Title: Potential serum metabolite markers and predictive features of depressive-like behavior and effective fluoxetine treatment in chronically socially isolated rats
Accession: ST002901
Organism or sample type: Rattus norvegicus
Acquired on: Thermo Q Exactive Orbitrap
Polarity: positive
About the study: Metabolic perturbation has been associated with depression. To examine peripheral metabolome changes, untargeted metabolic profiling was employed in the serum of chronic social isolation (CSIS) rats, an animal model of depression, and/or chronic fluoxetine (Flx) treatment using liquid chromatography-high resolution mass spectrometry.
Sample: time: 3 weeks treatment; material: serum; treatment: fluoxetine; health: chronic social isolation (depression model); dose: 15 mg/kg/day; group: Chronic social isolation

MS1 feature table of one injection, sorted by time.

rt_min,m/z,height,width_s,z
10.62,196.8568,1.5e5,17,-
10.62,526.7564,1.5e5,14,-
10.62,586.7560,1.5e5,14,-
10.62,380.8776,1.5e5,17,-
10.62,418.8339,1.3e5,14,-
10.62,164.9348,1.3e5,17,-
10.62,618.6600,1.3e5,14,-
10.62,366.7766,1.1e5,17,-
10.62,250.9115,1.0e5,14,-
10.62,610.7174,9.4e4,14,-
10.62,296.9166,8.8e4,17,-
10.62,784.5824,8.6e4,23,-
10.62,276.8706,8.5e4,14,-
10.62,336.8707,8.2e4,14,-
10.62,588.7548,8.0e4,14,-
10.62,464.8394,7.8e4,14,-
10.62,83.0398,7.2e4,36,-
10.62,700.6236,7.2e4,14,-
10.62,360.8319,5.7e4,17,-
10.62,582.2942,5.2e4,17,-
10.62,382.8758,4.0e4,14,-
10.62,83.0480,4.0e4,27,-
10.62,256.9816,3.9e4,17,-
10.62,302.9869,3.4e4,17,-
10.62,223.8755,3.0e4,14,-
10.68,212.9557,5.3e5,20,-
10.68,274.8725,5.0e5,17,-
10.68,163.0975,4.8e5,13,-
10.68,79.9920,4.7e5,17,-
10.68,122.9290,4.1e5,14,-
10.68,146.0808,4.1e5,17,-
10.68,79.9869,2.6e5,13,-
10.68,233.0780,2.0e5,30,-
10.68,140.0816,1.9e5,13,-
10.68,534.2945,1.3e5,23,-
10.68,79.9861,9.9e4,14,-
10.68,528.7546,9.7e4,14,-
10.68,352.8153,9.6e4,14,-
10.68,444.7932,8.6e4,14,-
10.68,143.0813,7.6e4,13,-
10.68,79.9855,7.1e4,17,-
10.68,256.2992,7.1e4,36,-
10.68,247.0935,7.0e4,10,-
10.68,562.3258,6.6e4,23,-
10.68,277.1041,5.8e4,20,-
10.68,268.8541,4.7e4,14,-
10.68,210.8871,4.6e4,14,-
10.68,250.0503,4.2e4,20,-
10.68,289.1405,4.0e4,17,-
10.68,328.3200,3.9e4,23,-
10.68,96.0572,3.4e4,23,-
10.74,127.0499,6.9e5,16,-
10.74,157.0967,4.9e5,16,-
10.74,106.9504,1.1e5,23,-
10.74,131.1621,3.8e4,20,-
10.79,72.0807,5.6e5,36,-
10.79,90.0912,4.3e5,56,-
10.79,86.0598,3.6e5,13,-
10.79,245.1490,3.4e5,26,-
10.79,220.0882,1.6e5,30,-
10.79,148.0966,1.6e5,10,-
10.79,142.0859,1.3e5,10,-
10.79,123.0682,7.7e4,16,-
10.84,442.1693,1.6e6,10,-
10.84,74.0963,1.5e6,29,1
10.84,144.9819,1.4e6,10,-
10.84,138.9949,6.3e5,13,-
10.84,146.9802,6.3e5,36,-
10.84,166.0860,4.9e5,23,-
10.84,154.9898,4.8e5,19,-
10.84,67.0417,3.7e5,169,-
10.84,761.4264,2.6e5,13,-
10.84,202.0657,2.1e5,26,-
10.84,102.1275,1.9e5,26,-
10.84,85.0270,1.7e5,16,-
10.84,209.0535,1.7e5,42,-
10.84,382.1898,1.6e5,13,-
10.84,127.0119,1.2e5,33,-
10.84,142.1164,9.6e4,23,-
10.84,83.0683,7.3e4,36,-
10.90,162.0957,5.7e5,19,-
10.90,426.2157,3.5e5,13,-
10.90,69.0447,1.1e5,26,-
10.95,104.1068,1.3e6,13,-
10.95,144.0648,5.9e5,16,-
10.95,134.0810,5.7e5,13,-
10.95,60.0804,4.9e5,13,-
10.95,85.0280,4.1e5,10,-
10.95,66.0339,2.0e5,62,-
10.95,153.0657,1.5e5,19,-
10.95,100.1115,1.4e5,16,-
10.95,137.1005,1.2e5,19,-
10.95,114.0548,9.7e4,23,-
10.95,83.0802,9.1e4,23,-
10.95,82.0416,6.9e4,52,-
11.00,162.0990,1.1e6,16,-
11.00,162.1274,8.6e5,13,-
11.00,162.0910,6.7e5,13,-
11.00,162.1358,6.1e5,19,-
11.00,60.0807,3.4e5,19,-
